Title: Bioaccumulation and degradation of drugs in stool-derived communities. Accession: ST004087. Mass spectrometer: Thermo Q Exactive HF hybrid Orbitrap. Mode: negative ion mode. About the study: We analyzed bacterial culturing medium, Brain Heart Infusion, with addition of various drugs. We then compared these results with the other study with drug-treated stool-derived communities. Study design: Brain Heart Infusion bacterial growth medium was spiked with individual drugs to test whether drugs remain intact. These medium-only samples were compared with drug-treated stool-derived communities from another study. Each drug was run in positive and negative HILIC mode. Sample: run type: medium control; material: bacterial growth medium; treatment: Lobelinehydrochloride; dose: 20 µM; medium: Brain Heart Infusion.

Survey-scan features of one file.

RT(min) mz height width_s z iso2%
2.88 166.062 1.6e5 2 - -
2.88 557.258 1.6e5 2 - -
2.88 412.257 1.3e5 3 - -
2.88 114.055 1.3e5 3 - -
2.88 304.145 1.2e5 2 - -
2.88 323.029 9.0e5 2 - -
2.88 433.194 7.6e5 2 - -
2.88 228.064 7.5e5 3 - -
2.88 304.115 5.4e5 2 - -
2.88 329.147 4.0e5 2 - -
2.88 473.091 4.0e5 2 - -
2.88 276.139 3.2e5 2 - -
2.88 587.268 3.1e5 3 - -
2.88 396.189 2.5e5 2 - -
2.88 168.042 2.3e5 2 - -
2.88 416.252 2.1e5 2 - -
2.88 487.216 1.9e5 7 - -
2.88 302.562 1.7e5 3 - -
2.88 422.178 1.6e5 2 - -
2.89 178.072 4.8e5 2 - -
2.89 544.226 4.4e5 2 - -
2.89 460.205 4.0e5 6 - -
2.89 343.162 3.9e5 2 - -
2.89 289.937 2.6e5 4 - -
2.89 348.141 2.2e5 2 - -
2.89 547.288 2.1e5 2 - -
2.89 447.173 1.7e5 5 - -
2.89 222.077 1.6e5 4 - -
2.89 375.152 1.3e5 3 - -
2.89 229.083 1.3e5 2 - -
2.90 87.008 1.3e6 5 - -
2.90 161.056 1.1e6 3 - -
2.90 191.032 9.7e5 9 - -
2.90 246.109 7.5e5 2 - -
2.90 253.131 7.1e5 2 - -
2.90 85.028 5.6e5 5 - -
2.90 185.056 4.3e5 2 - -
2.90 329.194 2.1e5 3 - -
2.90 115.003 1.1e6 2 - -
2.90 114.019 6.0e5 2 - -
2.90 677.339 4.3e5 2 - -
2.90 133.027 3.9e5 2 - -
2.90 415.124 3.8e5 2 - -
2.90 371.157 3.4e5 4 - -
2.90 537.063 3.1e5 1 - -
2.90 336.168 2.5e5 2 - -
2.90 543.243 2.4e5 2 - -
2.91 483.294 1.2e6 2 1 -
2.91 202.083 7.6e5 3 - -
2.91 257.126 5.6e5 3 - -
2.91 308.162 4.8e5 3 - -
2.91 373.065 4.0e5 2 - -
2.91 257.114 3.9e5 2 - -
2.91 301.044 2.6e5 2 - -
2.91 310.152 2.3e5 2 - -
2.91 178.884 1.9e5 2 - -
2.92 142.974 1.4e6 3 - -
2.92 322.045 1.2e6 3 - -
2.92 98.973 1.2e6 3 - -
2.92 196.950 1.0e6 2 - -
2.92 303.131 7.2e5 3 - -
2.92 342.143 6.2e5 2 - -
2.92 158.925 5.8e5 2 - -
2.92 401.108 4.9e5 2 - -
2.92 294.927 4.5e5 2 - -
2.92 420.022 3.7e5 2 - -
2.92 178.940 3.7e5 2 - -
2.92 301.188 3.5e5 5 - -
2.92 210.962 3.4e5 3 - -
2.92 443.632 3.4e5 3 2 -
2.92 264.147 3.3e5 3 - -
2.92 559.237 2.8e5 5 - -
2.92 78.971 2.6e5 2 - -
2.92 376.136 2.5e5 2 - -
2.92 400.231 2.5e5 4 - -
2.92 543.690 2.3e5 3 - -
2.92 262.105 2.3e5 3 - -
2.92 96.701 1.5e5 2 - -
2.92 97.238 1.5e5 2 - -
2.92 412.883 1.4e5 2 - -
2.92 315.131 1.3e5 3 - -
2.92 164.956 3.5e5 3 - -
2.92 331.055 3.0e5 3 - -
2.92 272.089 2.3e5 2 - -
2.92 197.894 2.2e5 2 - -
2.92 112.936 2.2e5 2 - -
2.92 216.928 2.0e5 3 - -
2.92 314.905 2.0e5 2 - -
2.92 277.033 1.8e5 2 - -
2.93 460.028 4.9e5 2 - -
2.93 85.029 2.9e5 1 - -
2.93 406.076 1.8e5 3 - -
2.94 369.058 9.4e5 2 - -
2.94 300.049 5.4e5 3 - -
2.94 433.158 4.6e5 3 - -
2.94 330.071 3.4e5 3 - -
2.94 641.148 3.0e5 2 - -
2.94 270.157 1.9e5 3 - -
2.94 289.044 1.7e5 2 - -
2.94 432.102 1.6e5 3 - -
2.95 274.105 1.0e6 3 - -
2.95 673.270 5.9e5 2 - -
2.95 362.121 5.4e5 3 - -
2.95 328.174 5.3e5 2 - -
2.95 247.093 4.5e5 3 - -
2.95 423.163 4.3e5 4 2 -
2.95 404.131 2.4e5 2 - -
2.95 368.158 1.6e5 3 - -
2.95 567.254 1.4e5 3 - -
2.95 174.101 1.4e6 3 - -
2.95 393.222 1.3e6 2 - -
2.95 246.073 1.3e6 2 - -
2.95 188.067 1.2e6 2 - -
2.95 156.077 1.1e6 2 - -
2.95 259.105 1.0e6 2 - -
2.95 155.059 9.5e5 2 - -
2.95 266.088 9.5e5 3 - -
2.95 180.148 7.8e5 3 - -
2.95 619.305 7.4e5 2 - -
2.95 444.246 6.2e5 3 - -
2.95 195.051 5.8e5 4 - -
2.95 93.045 5.0e5 2 - -
2.95 420.174 4.3e5 2 - -
2.95 110.071 4.3e5 2 - -
2.95 387.152 4.0e5 2 - -
2.95 293.099 3.9e5 2 - -
2.95 505.179 3.6e5 3 - -
2.95 317.110 3.5e5 4 - -
2.95 351.141 3.2e5 2 - -
2.95 379.136 3.2e5 3 - -
2.95 673.317 3.1e5 2 - -
2.95 251.115 2.7e5 4 - -
2.95 455.263 2.6e5 2 - -
2.95 531.279 2.3e5 3 - -
2.95 137.035 2.3e5 2 - -
2.95 307.115 2.1e5 4 - -
2.95 135.029 2.1e5 3 - -
2.95 536.163 1.7e5 3 - -
2.95 248.077 1.5e5 4 - -
2.95 405.163 1.4e5 3 - -
2.95 114.055 1.3e5 3 - -
2.95 71.013 1.3e5 3 - -
2.96 179.056 1.3e6 4 1 -
2.96 242.151 1.1e6 2 - -
2.96 292.115 1.1e6 2 - -
2.96 345.214 8.6e5 2 - -
2.96 290.099 7.6e5 3 - -
2.96 472.205 5.8e5 2 - -
2.96 239.115 5.6e5 2 - -
2.96 289.115 5.5e5 2 - -
2.96 115.920 4.9e5 10 - -
2.96 376.102 4.7e5 2 - -
2.96 367.136 3.8e5 2 - -
2.96 372.225 3.4e5 2 - -
2.96 236.077 3.3e5 4 - -
2.96 340.163 2.9e5 3 - -
2.96 420.235 2.8e5 3 - -
2.96 250.093 2.7e5 4 - -
2.96 430.231 2.6e5 6 - -
2.96 367.173 2.6e5 3 - -
2.96 165.040 2.6e5 3 - -
2.96 108.056 2.5e5 2 - -
2.96 296.136 2.3e5 2 - -
2.96 375.152 2.1e5 3 - -
2.96 402.236 2.1e5 2 - -
2.96 386.241 1.9e5 7 - -
2.96 206.067 1.8e5 4 - -
2.96 429.246 1.8e5 2 - -
2.96 95.024 1.6e5 9 - -
2.96 425.179 1.5e5 2 - -
2.96 439.195 1.5e5 4 - -
2.96 446.262 1.4e5 2 - -
2.97 243.062 1.2e6 3 1 -
2.97 211.083 1.1e6 2 - -
2.97 215.067 1.0e6 2 - -
2.97 171.041 8.8e5 2 - -
2.97 388.147 7.8e5 2 - -
2.97 287.173 7.1e5 2 - -
2.97 153.148 6.6e5 2 - -
2.97 406.220 6.4e5 2 - -
2.97 359.194 5.0e5 3 - -
2.97 189.051 4.9e5 3 - -
2.97 358.210 4.7e5 2 - -
2.97 460.242 4.4e5 2 - -
2.97 361.137 4.2e5 3 - -
2.97 331.126 3.9e5 3 - -
2.97 146.094 3.8e5 3 - -
2.97 382.173 3.7e5 3 - -
2.97 162.040 3.4e5 3 - -
2.97 326.147 3.2e5 2 - -
2.97 248.089 2.7e5 1 - -
2.97 391.148 2.4e5 3 - -
2.97 357.104 2.4e5 3 - -
2.97 388.220 2.3e5 2 - -
2.97 474.257 2.2e5 3 - -
2.97 416.215 2.2e5 2 - -
2.97 276.084 2.2e5 4 - -
2.97 479.200 2.1e5 2 - -
2.97 349.136 2.0e5 2 - -
2.97 432.174 1.7e5 3 - -
2.97 408.199 1.7e5 1 - -
2.97 359.050 1.7e5 3 - -
2.97 247.130 1.5e5 3 - -
2.97 473.273 1.4e5 2 - -
2.97 378.152 1.3e5 3 - -
2.98 116.928 7.8e5 22 - -
2.98 337.125 6.8e5 3 1 -
2.98 460.224 5.7e5 2 - -
2.98 497.102 5.0e5 2 - -
2.98 320.110 4.9e5 3 - -
2.98 492.294 4.3e5 2 1 -
2.98 245.089 3.7e5 2 - -
2.98 485.201 3.3e5 3 - -
2.98 318.094 3.1e5 2 - -
2.98 444.173 2.5e5 2 - -
2.98 317.183 2.5e5 3 - -
2.98 390.116 2.4e5 2 - -
2.98 395.131 2.3e5 3 - -
2.98 412.113 2.3e5 4 - -
2.98 445.242 2.1e5 1 - -
2.98 403.147 1.9e5 3 - -
2.98 419.142 1.7e5 3 - -
2.98 428.227 1.3e5 2 - -
2.98 342.118 1.3e5 2 - -
2.98 283.105 1.4e6 2 1 -
2.98 491.163 1.1e6 3 1 -
2.98 348.105 7.5e5 3 1 -
2.98 365.120 4.3e5 2 - -
2.98 314.112 2.5e5 2 - -
2.98 383.059 1.7e5 8 - -
2.98 306.094 1.6e5 2 - -
2.99 282.121 1.1e6 3 1 -
2.99 128.035 1.0e6 16 - -
2.99 519.158 3.8e5 3 1 -
2.99 532.238 3.1e5 2 - -
2.99 242.078 2.9e5 3 - -
2.99 417.103 2.1e5 2 - -
2.99 520.750 1.7e5 3 2 -
2.99 312.132 1.5e5 3 - -
3.00 89.024 9.6e5 9 - -
3.00 245.125 9.0e5 2 - -
3.00 294.083 7.1e5 5 1 -
3.00 274.152 6.6e5 2 - -
3.00 229.046 3.5e5 3 - -
3.00 462.185 3.3e5 3 - -
3.00 660.809 2.3e5 3 2 -
3.00 490.180 2.1e5 2 - -
3.00 344.123 1.6e5 2 - -
3.00 201.051 6.1e5 3 - -
3.00 345.178 4.2e5 3 1 -
3.00 317.147 3.9e5 3 1 -
3.00 374.132 3.1e5 3 - -
3.00 404.142 3.1e5 3 - -
3.00 191.029 3.1e5 9 - -
3.00 386.277 1.5e5 4 - -
3.00 538.706 1.3e5 3 2 -
3.01 190.969 6.4e5 2 1 -
3.01 230.126 6.1e5 3 - -
3.01 361.045 2.8e5 2 - -
3.01 521.739 2.8e5 3 2 -
3.01 304.526 2.4e5 3 - -
3.01 610.060 1.6e5 2 - -
3.01 414.283 1.6e5 3 - -
3.01 336.042 1.5e5 2 - -
3.01 704.239 1.3e5 2 - -
3.01 540.172 1.3e5 3 - -
3.02 302.147 7.3e5 3 1 -
3.02 335.157 6.8e5 3 1 -
3.02 269.089 6.3e5 3 1 -
3.02 324.529 4.3e5 2 2 -
3.02 268.105 3.5e5 3 - -
3.02 246.073 3.5e5 3 - -
3.02 217.119 2.8e5 5 - -
3.02 161.093 2.4e5 3 - -
3.02 303.167 2.4e5 3 - -
3.02 359.169 1.8e5 3 - -
3.02 228.062 1.7e5 2 - -
3.02 473.092 1.7e5 3 - -
3.02 316.115 1.7e5 6 - -
3.03 549.217 1.4e6 2 1 -
3.03 301.163 6.1e5 2 - -
3.03 260.136 5.7e5 2 - -
3.03 273.157 4.8e5 3 1 -
3.03 203.103 3.7e5 3 - -
3.03 652.343 2.0e5 3 1 -
3.03 191.006 1.6e5 5 - -
3.03 616.295 1.5e5 3 - -
3.03 477.148 1.4e5 3 - -
3.03 620.218 1.4e5 2 - -
3.03 257.114 1.2e5 2 - -
3.03 395.241 3.7e5 3 1 -
3.03 191.011 2.7e5 8 - -
3.03 405.127 2.0e5 5 - -
3.03 224.067 1.8e5 4 - -
3.03 403.183 1.3e5 3 - -
3.04 259.141 9.0e5 2 1 -
3.04 402.199 8.5e5 2 1 -
3.04 333.059 7.8e5 2 1 -
3.04 288.131 3.9e5 3 - -
3.04 361.173 3.4e5 2 - -
3.04 287.147 2.4e5 3 - -
3.04 589.280 2.2e5 3 2 -
3.04 319.037 2.0e5 2 - -
3.04 352.108 1.5e5 2 - -
3.04 333.178 1.4e5 3 - -
3.04 354.062 1.4e5 2 - -
3.05 621.201 5.5e5 2 1 -
3.05 515.320 4.2e5 2 1 -
3.05 184.001 1.5e5 3 - -
3.05 304.034 1.3e5 2 - -
3.05 307.151 1.4e6 4 1 3
3.05 549.180 6.0e5 2 1 -
3.05 324.037 3.0e5 2 2 -
3.05 388.184 2.7e5 2 - -
3.05 578.689 2.7e5 4 2 -
3.05 389.168 2.6e5 2 - -
3.05 606.075 1.9e5 2 - -
3.05 360.189 1.9e5 2 - -
3.05 564.180 1.8e5 2 1 -
3.06 347.157 4.6e5 2 1 -
3.06 344.040 3.3e5 2 2 -
3.06 375.152 1.9e5 2 - -
3.06 338.067 1.6e5 2 - -
3.06 458.077 1.5e5 2 2 -
3.07 113.936 9.0e5 2 - -
3.07 195.859 2.0e5 2 - -
3.07 210.904 8.9e5 2 - -
3.07 191.069 5.8e5 3 - -
3.07 79.956 2.2e5 2 - -
3.08 196.923 9.3e5 2 - -
3.08 288.987 5.6e5 2 - -
3.08 97.959 4.6e5 2 - -
3.08 216.909 2.0e5 3 - -
3.08 196.885 2.0e5 3 - -
3.08 196.931 1.4e5 2 - -
3.09 111.008 1.4e6 2 - -
3.09 158.978 1.2e6 3 1 16
3.09 282.157 5.6e5 3 1 -
3.09 173.926 3.6e5 7 - -
3.09 356.990 1.9e5 2 - -
3.09 259.023 5.7e5 2 - -
3.09 421.075 3.7e5 3 1 -
3.09 458.030 1.7e5 2 - -
3.09 129.936 1.4e5 5 - -
3.10 350.103 4.9e5 2 - -
3.10 273.193 4.1e5 4 1 -
3.10 301.199 3.0e5 3 1 -
3.11 457.539 2.1e5 3 - -
3.11 489.055 1.3e5 2 - -
3.12 146.938 5.9e5 3 - -
3.12 530.294 1.5e5 3 1 -
3.12 477.541 1.8e5 3 1 -
3.13 68.995 7.1e5 2 - -
3.14 477.050 3.3e5 2 - -
3.15 89.024 9.5e5 2 - -
3.16 497.053 1.6e5 3 2 -
3.16 190.974 2.0e5 5 - -
3.17 191.069 4.4e5 4 - -
3.17 194.946 1.6e5 41 - -
3.18 87.008 3.1e5 13 - -
3.19 191.011 2.1e5 7 - -
3.19 112.963 1.5e5 7 - -
3.20 61.987 4.0e5 1 - -
3.20 488.870 1.8e5 13 - -
3.20 191.030 1.5e5 7 - -
3.21 191.066 3.7e5 7 - -
3.21 89.024 9.7e5 2 - -
3.21 243.931 3.4e5 13 - -
3.21 188.933 1.6e5 31 - -
3.22 190.973 3.0e5 3 - -
3.22 232.931 1.7e5 34 - -
3.23 89.024 9.5e5 2 - -
3.23 61.987 5.1e5 3 - -
3.23 113.006 1.6e5 6 - -
3.24 341.908 1.3e5 25 - -
3.25 235.926 2.6e5 23 - -
3.25 207.931 1.3e5 21 - -
3.27 68.995 1.0e6 3 - -
3.28 320.887 1.3e5 15 - -
3.28 174.956 1.2e6 14 1 -
3.29 89.024 9.8e5 3 - -
3.29 68.995 9.3e5 2 1 -
3.29 113.008 1.6e5 4 - -
3.31 247.922 1.4e5 4 2 -
3.33 116.071 6.7e5 4 - -
3.33 102.948 2.9e5 23 - -
3.33 89.024 9.5e5 2 - -
3.33 128.035 8.1e5 2 - -
3.34 68.995 1.1e6 2 - -
3.34 289.937 1.0e6 24 - -
3.34 178.977 2.1e5 12 - -
3.34 113.006 1.7e5 2 - -
3.35 112.963 1.8e5 4 - -
3.36 61.987 7.7e5 8 - -
3.36 206.972 1.6e5 12 - -
3.36 68.995 1.1e6 2 - -
3.36 180.973 7.2e5 12 - -
3.36 152.978 1.7e5 11 - -
3.37 154.974 2.3e5 10 - -
3.38 230.956 1.9e5 12 - -
